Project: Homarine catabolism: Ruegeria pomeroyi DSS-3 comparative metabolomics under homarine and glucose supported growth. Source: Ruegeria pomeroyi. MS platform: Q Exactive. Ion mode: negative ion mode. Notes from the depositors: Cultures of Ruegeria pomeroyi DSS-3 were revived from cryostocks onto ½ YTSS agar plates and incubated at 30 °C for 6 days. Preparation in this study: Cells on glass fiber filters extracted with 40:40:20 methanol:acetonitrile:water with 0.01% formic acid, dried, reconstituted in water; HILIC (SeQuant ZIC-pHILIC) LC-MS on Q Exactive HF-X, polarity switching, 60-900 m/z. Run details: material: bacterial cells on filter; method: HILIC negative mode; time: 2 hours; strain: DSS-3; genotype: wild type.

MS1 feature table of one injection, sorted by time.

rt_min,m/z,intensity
8.88,172.0621,8.7e4
8.88,89.0133,8.6e4
8.88,198.0781,8.1e4
8.88,202.0729,7.8e4
8.88,135.0666,7.6e4
8.88,149.0457,7.2e4
8.88,162.0777,7.2e4
8.88,121.0397,6.8e4
8.88,185.0826,6.5e4
8.88,160.0508,6.5e4
8.88,200.0937,6.0e4
8.88,190.0728,5.7e4
8.88,228.0888,5.6e4
8.88,108.0555,5.3e4
8.88,135.8938,4.9e4
8.88,166.0614,4.4e4
8.88,150.0300,4.2e4
8.88,183.0670,3.8e4
8.88,139.0503,3.7e4
8.88,62.9841,3.5e4
8.90,92.0242,2.9e5
8.90,82.0286,2.1e5
8.90,66.0086,1.1e5
8.90,108.0192,9.7e4
8.90,111.0189,8.4e4
8.90,69.0082,7.4e4
8.90,216.0884,7.0e4
8.90,133.0397,6.5e4
8.90,140.0455,5.5e4
8.91,225.0257,1.0e5
8.91,61.0016,7.2e4
8.91,227.0227,4.1e4
8.93,395.1243,4.2e4
8.94,223.0286,1.1e5
8.94,187.0970,9.9e4
8.96,178.0536,3.7e4
8.97,336.8987,1.2e5
8.97,315.9052,3.9e4
9.02,335.9023,3.8e4
9.04,145.0511,3.5e5
9.04,332.9160,3.0e5
9.04,172.0276,6.5e4
9.07,116.0342,5.7e4
9.07,72.0079,3.8e4
9.08,81.0446,3.8e5
9.08,125.0345,9.2e4
9.08,160.0620,4.4e4
9.08,210.0781,4.1e4
9.10,61.0164,1.2e5
9.10,214.0807,6.2e4
9.10,156.0424,6.0e4
9.13,248.0540,1.6e5
9.15,70.9449,3.8e5
9.15,258.9211,2.3e5
9.15,329.9227,1.7e5
9.16,162.0777,4.4e4
9.16,260.9181,3.8e4
9.22,121.0434,4.1e4
9.22,139.0503,3.8e4
9.25,61.0168,1.3e5
9.25,112.9981,1.0e5
9.27,210.0782,3.7e4
9.29,109.0396,2.8e5
9.29,116.0243,5.5e4
9.29,247.0606,4.2e4
9.30,784.1503,1.0e5
9.32,455.0976,9.0e4
9.32,391.5716,5.0e4
9.33,108.9008,1.0e5
9.33,180.0660,6.9e4
9.35,121.0989,4.3e4
9.36,227.2012,3.9e4
9.38,88.0028,3.0e5
9.38,197.9727,7.5e4
9.38,198.9538,6.0e4
9.39,114.0549,7.3e4
9.41,192.0792,7.3e4
9.41,252.9416,3.6e4
9.42,74.9390,1.1e5
9.42,193.9786,1.1e5
9.42,289.1044,4.0e4
9.46,144.9690,6.1e4
9.47,246.0572,4.1e5
9.47,117.0181,1.5e5
9.49,203.1033,1.6e5
9.49,277.0864,1.5e5
9.49,154.0171,8.5e4
9.49,186.0434,3.9e4
9.49,250.0490,3.5e4
9.50,72.9419,4.1e5
9.50,66.0085,9.9e4
9.50,196.0645,9.8e4
9.50,138.0299,4.4e4
9.50,120.0193,4.2e4
9.50,67.0289,3.6e4
9.52,121.0509,2.0e5
9.52,195.9757,1.3e5
9.52,87.9714,1.2e5
9.52,186.0779,1.2e5
9.52,364.8893,1.1e5
